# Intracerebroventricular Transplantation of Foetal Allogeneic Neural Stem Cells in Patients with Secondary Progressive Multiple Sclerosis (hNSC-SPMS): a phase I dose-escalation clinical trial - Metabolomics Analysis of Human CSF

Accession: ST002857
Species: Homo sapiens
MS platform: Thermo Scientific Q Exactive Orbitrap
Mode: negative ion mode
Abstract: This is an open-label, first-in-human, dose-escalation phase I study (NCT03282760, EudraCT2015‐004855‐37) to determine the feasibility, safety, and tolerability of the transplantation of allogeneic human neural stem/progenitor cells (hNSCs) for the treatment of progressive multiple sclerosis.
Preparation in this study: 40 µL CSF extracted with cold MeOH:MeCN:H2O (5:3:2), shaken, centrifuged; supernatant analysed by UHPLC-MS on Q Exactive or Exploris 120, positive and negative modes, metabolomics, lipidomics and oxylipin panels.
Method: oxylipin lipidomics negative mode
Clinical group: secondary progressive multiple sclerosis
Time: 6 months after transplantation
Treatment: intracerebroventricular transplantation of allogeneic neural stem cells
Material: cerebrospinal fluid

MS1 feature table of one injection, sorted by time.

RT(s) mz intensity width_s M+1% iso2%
3 190.0617 2.0e4 4 - -
4 331.9327 2.2e4 2 - -
4 108.0555 2.0e4 4 - -
5 208.9531 1.9e4 10 - -
5 228.9600 1.9e4 8 - -
6 261.8512 2.3e4 7 - -
7 561.0415 2.0e4 5 - -
7 131.0432 2.0e4 4 - -
7 372.0657 1.9e4 7 - -
7 207.1246 2.1e4 15 - -
7 175.0870 2.3e4 16 - -
8 102.9322 2.0e4 4 - -
8 129.0182 2.3e4 6 - -
9 359.0843 2.0e4 4 - -
9 250.1561 2.0e4 3 - -
9 283.9298 2.3e4 6 - -
9 197.1291 2.2e4 5 - -
9 198.1130 2.0e4 4 - -
10 198.0779 2.2e4 7 - -
10 190.0729 2.0e4 6 - -
11 195.9127 2.4e4 7 - -
11 221.1293 2.1e4 7 - -
11 275.1516 2.3e4 18 - -
11 226.1196 2.1e4 6 - -
11 156.0769 2.4e4 18 - -
11 223.3760 2.4e4 7 - -
11 237.0992 2.4e4 7 - -
11 567.0888 2.1e4 6 - -
12 250.1198 2.5e4 14 - -
12 239.4457 2.3e4 7 - -
12 141.0547 2.2e4 5 - -
12 142.0611 2.0e4 5 - -
12 257.9946 2.0e4 6 - -
12 105.9346 2.2e4 5 - -
12 135.9454 2.2e4 8 - -
12 178.9932 2.0e4 2 - -
13 171.9332 2.2e4 5 - -
13 264.1355 2.2e4 8 - -
13 262.1561 2.1e4 4 - -
14 272.9946 2.1e4 3 - -
14 215.1286 2.1e4 12 - -
14 261.9782 2.0e4 10 - -
14 146.9224 1.1e5 4 - -
14 281.9684 2.4e4 14 - -
14 156.9984 2.0e4 3 - -
15 285.9272 2.4e4 11 - -
15 263.1517 2.2e4 13 - -
16 239.1401 2.0e4 11 - -
16 108.0554 2.4e4 4 - -
16 304.9151 2.1e4 13 - -
16 180.1135 2.3e4 11 - -
16 246.1250 2.0e4 12 - -
17 204.9931 2.0e4 7 - -
18 181.9179 2.0e4 5 - -
18 155.0705 1.9e4 6 - -
18 146.9224 1.1e5 12 - -
18 191.9539 2.1e4 7 - -
18 160.0872 2.3e4 5 - -
18 186.9289 2.1e4 14 - -
19 275.9062 2.1e4 9 - -
19 567.0888 2.1e4 3 - -
19 216.9668 2.0e4 5 - -
20 232.1201 2.7e4 26 - -
20 584.1389 2.3e4 16 - -
20 200.0824 2.0e4 4 - -
20 273.1360 1.9e4 6 - -
20 174.8632 2.4e4 14 - -
20 225.0014 2.0e4 5 - -
21 251.1151 2.9e4 28 - -
21 135.0666 2.8e4 29 - -
21 263.1153 2.7e4 16 - -
21 248.1153 2.2e4 2 - -
21 259.1202 3.2e4 26 - -
21 195.0883 2.7e4 22 - -
21 256.1206 2.3e4 16 - -
21 259.9990 2.6e4 10 - -
21 175.8609 2.4e4 11 - -
21 272.1157 2.4e4 9 - -
22 219.0885 5.6e4 17 - -
22 164.0458 1.1e5 10 - -
22 213.0882 2.9e4 11 - -
22 212.0937 2.6e4 12 - -
22 133.0589 2.5e4 7 - -
22 235.0835 2.3e4 5 - -
22 196.0622 2.3e4 7 - -
22 176.0570 2.3e4 5 - -
22 223.0835 2.1e4 5 - -
23 163.0617 2.4e5 10 - -
23 126.0297 6.1e4 12 - -
23 186.0667 3.2e4 12 - -
23 129.0294 3.0e4 17 - -
23 200.0935 2.9e4 25 - -
23 210.0781 2.8e4 10 - -
23 205.9623 2.5e4 21 - -
23 161.9724 2.4e4 7 - -
23 162.0777 2.3e4 9 - -
23 243.0999 2.2e4 5 - -
23 213.1130 2.2e4 9 - -
23 255.1000 2.2e4 5 - -
23 135.0293 2.2e4 5 - -
23 141.0296 5.9e4 8 - -
23 135.0190 3.9e4 9 - -
23 203.0570 3.8e4 8 - -
23 168.0406 3.3e4 10 - -
23 232.0839 3.0e4 8 - -
23 220.0839 2.8e4 7 - -
23 160.8412 2.5e4 5 - -
23 226.0733 2.3e4 5 - -
23 240.0891 2.1e4 7 - -
23 160.0508 1.3e5 9 - -
23 156.0558 5.8e4 11 - -
23 149.0347 4.7e4 12 - -
23 172.0509 4.6e4 9 - -
23 120.0191 4.5e4 12 - -
23 158.0351 4.2e4 10 - -
23 213.0777 3.4e4 16 - -
23 182.0565 3.0e4 8 - -
23 218.0681 2.9e4 5 - -
23 169.0511 2.7e4 10 - -
23 159.0304 2.6e4 5 - -
23 121.0589 2.4e4 12 - -
23 177.0411 2.3e4 5 - -
23 159.0556 2.2e4 5 - -
23 140.0343 2.1e4 8 - -
23 201.0880 2.1e4 4 - -
23 229.0840 2.1e4 6 - -
24 136.0506 3.0e5 12 8 -
24 122.0348 2.9e5 11 - -
24 175.0618 1.6e5 9 - -
24 159.0668 1.5e5 14 - -
24 137.0346 1.3e5 12 - -
24 157.0512 1.3e5 13 - -
24 189.0776 1.2e5 16 - -
24 118.0399 1.2e5 14 - -
24 187.0619 1.1e5 9 - -
24 178.0615 8.7e4 12 - -
24 202.0730 7.6e4 9 - -
24 138.0298 5.8e4 10 - -
24 142.0401 5.5e4 12 - -
24 214.0731 5.3e4 9 - -
24 104.0421 4.5e4 13 - -
24 190.0729 4.4e4 12 - -
24 231.0885 3.8e4 14 - -
24 183.0669 3.5e4 10 - -
24 200.0574 3.1e4 7 - -
24 208.0724 3.1e4 12 - -
24 184.0621 2.9e4 11 - -
24 131.0431 2.8e4 12 - -
24 117.0446 2.6e4 28 - -
24 274.1315 2.5e4 18 - -
24 209.0676 2.5e4 5 - -
24 206.0680 2.4e4 3 - -
24 180.0408 2.4e4 5 - -
24 199.0722 2.1e4 5 - -
24 158.0463 2.0e4 4 - -
24 145.0511 1.8e5 11 - -
24 121.0508 1.6e5 24 - -
24 133.0509 1.3e5 14 - -
24 152.0456 1.1e5 10 - -
24 140.0455 1.1e5 11 - -
24 177.0775 1.0e5 24 - -
24 149.0459 9.9e4 12 - -
24 166.0614 9.7e4 20 - -
24 146.0350 9.6e4 11 - -
24 201.0777 7.6e4 12 - -
24 161.0460 7.6e4 10 - -
24 123.0188 6.9e4 10 - -
24 179.0568 6.7e4 8 - -
24 193.0726 6.5e4 10 - -
24 191.0569 6.3e4 8 - -
24 216.0888 6.1e4 9 - -
24 186.0779 6.0e4 13 - -
24 155.0453 5.5e4 13 - -
24 172.0621 5.3e4 11 - -
24 176.0459 5.2e4 9 - -
24 207.0884 5.0e4 20 - -
24 190.0617 4.6e4 10 - -
24 198.0780 4.2e4 12 - -
24 217.0728 4.2e4 9 - -
24 188.0572 4.1e4 7 - -
24 137.0458 3.8e4 12 - -
24 204.0887 3.6e4 12 - -
24 174.0773 3.6e4 21 - -
24 242.1046 3.5e4 12 - -
24 246.0998 3.4e4 11 - -
24 194.0565 3.1e4 7 - -
24 167.0566 2.8e4 7 - -
24 258.1000 2.7e4 5 - -
24 143.0353 2.6e4 5 - -
24 181.0724 2.6e4 10 - -
24 145.0399 2.4e4 4 - -
24 147.0304 2.4e4 9 - -
24 241.0839 2.4e4 5 - -
24 160.9752 2.0e4 4 - -
24 240.0988 1.9e4 3 - -
25 205.0727 6.3e4 9 - -
25 228.0889 4.4e4 11 - -
25 199.0621 4.1e4 11 - -
25 162.0301 3.1e4 7 - -
25 167.0455 3.0e4 13 - -
25 227.0936 2.6e4 14 - -
25 234.0996 2.3e4 7 - -
25 221.0678 2.2e4 5 - -
25 185.0463 2.1e4 3 - -
25 124.0586 2.1e4 10 - -
25 135.0302 2.0e4 5 - -
25 119.0337 2.1e5 8 - -
25 107.0351 1.5e5 13 - -
25 119.0239 1.0e5 13 - -
25 107.0431 9.7e4 14 - -
25 113.0344 8.5e4 15 - -
25 173.0462 7.2e4 9 - -
25 163.0505 3.7e4 14 - -
25 129.0447 3.1e4 28 - -
25 153.0296 3.0e4 7 - -
25 249.0995 2.4e4 9 - -
25 225.0889 2.3e4 5 - -
25 155.0356 2.2e4 8 - -
25 111.0187 8.9e4 13 - -
25 150.0299 6.1e4 9 - -
25 181.0612 2.8e4 27 - -
25 108.0555 2.7e4 12 - -
25 201.1129 2.1e4 7 - -
25 197.0827 2.0e4 5 - -
26 160.0617 2.5e4 7 - -
26 237.0992 2.9e4 17 - -
26 184.0722 2.0e4 8 - -
26 170.8326 2.0e4 3 - -
27 260.1155 2.6e4 17 - -
27 248.1154 2.6e4 6 - -
27 115.0289 2.4e4 10 - -
27 196.0723 3.2e4 13 - -
27 211.1085 2.7e4 6 - -
28 218.1044 2.6e4 23 - -
28 238.1198 2.1e4 7 - -
28 139.9070 2.0e4 4 - -
28 171.9332 1.9e4 3 - -
28 241.8826 2.1e4 3 - -
29 184.0973 2.3e4 5 - -
29 207.1247 2.2e4 3 - -
29 271.2282 2.0e4 9 - -
29 176.0921 3.7e4 9 - -
29 140.0581 2.7e4 7 - -
29 256.1303 2.1e4 5 - -
29 250.1199 2.0e4 3 - -
30 132.0656 2.4e4 6 - -
30 146.9224 1.0e5 5 - -
30 155.0705 2.0e4 7 - -
30 207.1135 2.7e4 5 - -
30 140.0819 2.4e4 7 - -
30 166.0865 2.2e4 4 - -
31 219.1249 3.0e4 8 - -
31 122.0712 2.6e4 30 - -
31 139.0867 2.4e4 6 - -
31 315.0418 2.2e4 7 - -
31 210.1244 2.9e4 7 - -
31 223.1086 2.4e4 4 - -
32 178.9483 3.0e4 3 - -
32 146.9695 6.0e4 4 - -
32 216.9950 3.6e4 4 - -
32 290.9343 1.9e5 3 - -
32 129.0033 1.7e5 4 - -
32 136.9390 1.3e5 4 - -
32 286.9576 1.0e5 3 - -
32 320.8866 8.6e4 3 - -
32 231.9161 8.6e4 3 - -
32 263.9175 8.6e4 3 - -
32 200.9888 6.3e4 4 - -
32 470.9046 6.1e4 3 - -
32 434.8672 6.1e4 3 - -
32 102.9874 6.0e4 4 - -
32 308.9055 5.5e4 4 - -
32 247.9112 4.8e4 3 - -
32 159.1872 4.6e4 1 - -
32 260.9180 4.6e4 6 - -
32 308.8863 4.5e4 3 - -
32 173.0118 4.2e4 3 - -
32 532.8712 4.2e4 2 - -
32 400.9378 4.1e4 2 - -
32 273.9112 4.0e4 3 - -
32 247.0311 3.9e4 3 - -
32 197.0050 3.7e4 3 - -
32 210.9498 3.5e4 3 - -
32 416.9104 3.4e4 2 - -
32 597.0106 2.8e4 4 - -
32 134.8641 2.8e4 8 - -
32 381.0537 2.7e4 1 - -
32 166.9235 2.5e4 2 - -
33 131.9834 2.8e5 4 - -
33 276.9141 2.5e5 4 14 44
33 164.9341 2.0e5 4 13 13
33 307.9073 1.9e5 4 - -
33 418.8900 1.7e5 3 36 53
33 276.9542 1.2e5 3 - -
33 232.9233 1.2e5 4 - -
33 208.9606 1.1e5 4 - -
33 302.9298 9.8e4 4 - -
33 155.9780 9.1e4 4 - -
33 216.9690 8.8e4 3 - -
33 184.9028 8.0e4 4 - -
33 294.8801 7.6e4 3 - -
33 139.9829 7.1e4 3 - -
33 458.8693 7.0e4 3 - -
33 289.9495 6.6e4 3 - -
33 154.9827 6.2e4 3 - -
33 361.8919 6.1e4 3 - -
33 243.9799 5.6e4 3 - -
33 248.9189 5.6e4 3 - -
33 422.8868 5.2e4 3 - -
33 300.9729 5.0e4 3 - -
33 122.9509 4.7e4 3 - -
33 243.0360 4.4e4 3 - -
33 260.9420 4.2e4 3 - -
33 530.0922 4.1e4 3 - -
33 344.8883 4.1e4 2 - -
33 405.8643 4.0e4 3 - -
33 302.9142 3.9e4 2 - -
33 313.9221 3.9e4 3 - -
33 212.0048 3.7e4 3 - -
33 265.9282 3.4e4 2 - -
33 421.8370 3.4e4 3 - -
33 289.9233 3.1e4 3 - -
33 296.8770 3.1e4 3 - -
33 280.9054 3.1e4 1 - -
33 643.0724 3.0e4 2 - -
33 325.8889 2.7e4 3 - -
33 201.0251 2.6e4 2 - -
33 322.9416 2.3e5 3 30 27
33 203.0044 2.3e5 4 11 16
33 389.8868 1.7e5 3 - -
33 472.9249 1.1e5 3 - -
33 516.8975 9.1e4 3 52 -
33 256.9641 8.2e4 3 - -
33 529.0911 7.3e4 3 - -
33 474.9229 7.1e4 2 44 -
33 390.9168 6.8e4 3 - -
33 473.9262 5.9e4 2 - -
33 398.9758 5.8e4 2 - -
33 269.9596 5.5e4 3 - -
33 391.8836 5.4e4 3 - -
33 305.9272 5.2e4 3 - -
33 297.8784 4.9e4 3 - -
33 390.9337 4.9e4 2 - -
33 236.9326 4.8e4 3 - -
33 298.8843 4.6e4 3 - -
33 230.9088 4.6e4 3 - -
33 503.8676 4.5e4 2 - -
33 460.8670 4.3e4 1 - -
33 266.9250 4.0e4 3 - -
33 260.9509 3.6e4 3 - -
33 461.8679 3.6e4 2 - -
33 261.0470 3.4e4 3 - -
33 332.9631 3.2e4 2 - -
33 290.9414 3.1e4 2 - -
33 200.0047 3.1e4 3 - -
33 162.8382 2.9e4 4 - -
33 284.9956 2.3e5 3 27 30
33 500.9204 1.6e5 3 - -
33 358.9448 1.5e5 3 - -
33 384.9605 1.4e5 3 - -
33 164.9436 1.2e5 4 - -
33 501.9214 1.0e5 3 - -
33 255.9801 9.2e4 3 - -
33 126.9876 9.1e4 4 - -
33 294.9466 7.3e4 3 - -
33 359.9457 6.6e4 3 - -
33 157.9992 6.4e4 4 - -
33 385.9618 6.4e4 3 - -
33 360.9416 6.0e4 3 - -
33 253.9644 5.9e4 3 - -
33 316.9854 5.7e4 3 - -
33 173.0298 5.5e4 5 - -
33 280.9127 5.2e4 3 - -
33 376.9100 4.8e4 2 - -
33 330.9755 4.5e4 3 - -
33 459.8710 4.2e4 3 - -
33 498.9407 4.2e4 2 - -
33 185.0301 4.2e4 3 - -
33 310.9862 4.0e4 2 - -
33 189.0077 4.0e4 3 - -
33 369.9603 4.0e4 2 - -
33 168.9985 3.9e4 3 - -
33 378.9077 3.8e4 2 - -
33 266.8854 3.8e4 3 - -
33 670.0299 3.6e4 7 - -
33 331.0013 3.6e4 2 - -
33 401.9506 3.4e4 2 - -
33 258.9790 2.9e4 8 - -
33 217.9694 2.8e4 2 - -
34 132.9801 3.1e5 4 - -
34 171.0142 2.9e5 4 14 -
34 114.9873 2.4e5 5 - -
34 264.9276 1.8e5 3 - -
34 120.9536 1.3e5 4 - -
34 217.0202 1.2e5 4 - -
34 502.9182 9.7e4 3 47 -
34 278.9251 9.6e4 3 - -
34 421.8881 8.9e4 3 - -
34 234.9350 7.6e4 3 - -
34 314.9699 5.7e4 3 - -
